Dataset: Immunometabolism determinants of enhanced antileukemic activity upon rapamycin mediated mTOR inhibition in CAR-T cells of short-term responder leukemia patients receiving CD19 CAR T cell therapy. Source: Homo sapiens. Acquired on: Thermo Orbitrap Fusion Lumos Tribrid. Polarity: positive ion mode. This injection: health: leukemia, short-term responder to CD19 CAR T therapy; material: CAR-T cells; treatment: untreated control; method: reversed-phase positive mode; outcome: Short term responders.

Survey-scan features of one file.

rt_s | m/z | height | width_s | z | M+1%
749 | 440.3218 | 4.4e5 | 6 | - | -
749 | 288.2899 | 5.9e5 | 6 | - | -
749 | 167.1430 | 5.3e5 | 5 | - | -
749 | 383.1740 | 5.2e5 | 3 | - | -
749 | 185.1537 | 3.2e5 | 8 | - | -
751 | 311.2218 | 1.3e6 | 15 | 1 | 18
751 | 261.1098 | 5.4e5 | 6 | - | -
751 | 380.2278 | 1.2e6 | 19 | - | -
751 | 529.2618 | 5.0e5 | 34 | - | -
751 | 163.0754 | 3.5e5 | 21 | - | -
751 | 401.1576 | 3.1e5 | 12 | - | -
752 | 293.1366 | 4.5e5 | 97 | - | -
752 | 214.2529 | 1.4e6 | 4 | - | -
752 | 557.2201 | 6.6e5 | 4 | - | -
752 | 271.1904 | 5.3e5 | 13 | - | -
752 | 552.2651 | 4.9e5 | 4 | - | -
753 | 199.1693 | 1.2e6 | 62 | - | -
753 | 517.2617 | 9.2e5 | 44 | 1 | 28
753 | 297.1859 | 7.0e5 | 64 | - | -
753 | 444.2283 | 4.6e5 | 38 | - | -
754 | 304.2121 | 3.6e5 | 33 | - | -
754 | 489.2304 | 3.3e5 | 22 | - | -
754 | 288.2171 | 3.2e5 | 25 | - | -
755 | 240.1959 | 5.6e5 | 4 | - | -
755 | 258.2064 | 4.7e5 | 6 | - | -
755 | 466.3010 | 3.2e5 | 18 | - | -
756 | 378.2486 | 3.2e5 | 40 | - | -
756 | 445.2412 | 3.0e5 | 46 | - | -
756 | 295.1702 | 1.2e6 | 60 | - | -
756 | 230.2480 | 7.9e5 | 4 | - | -
757 | 181.1588 | 4.4e5 | 56 | - | -
758 | 263.1641 | 8.2e5 | 6 | - | -
758 | 460.2232 | 3.5e5 | 36 | - | -
758 | 149.0233 | 3.2e5 | 4 | - | -
758 | 233.1538 | 3.1e5 | 53 | - | -
758 | 587.3038 | 3.3e5 | 22 | - | -
759 | 239.1827 | 1.1e6 | 57 | - | -
759 | 297.1696 | 9.1e5 | 8 | - | -
759 | 365.1938 | 6.5e5 | 83 | - | -
759 | 241.1798 | 2.9e5 | 15 | - | -
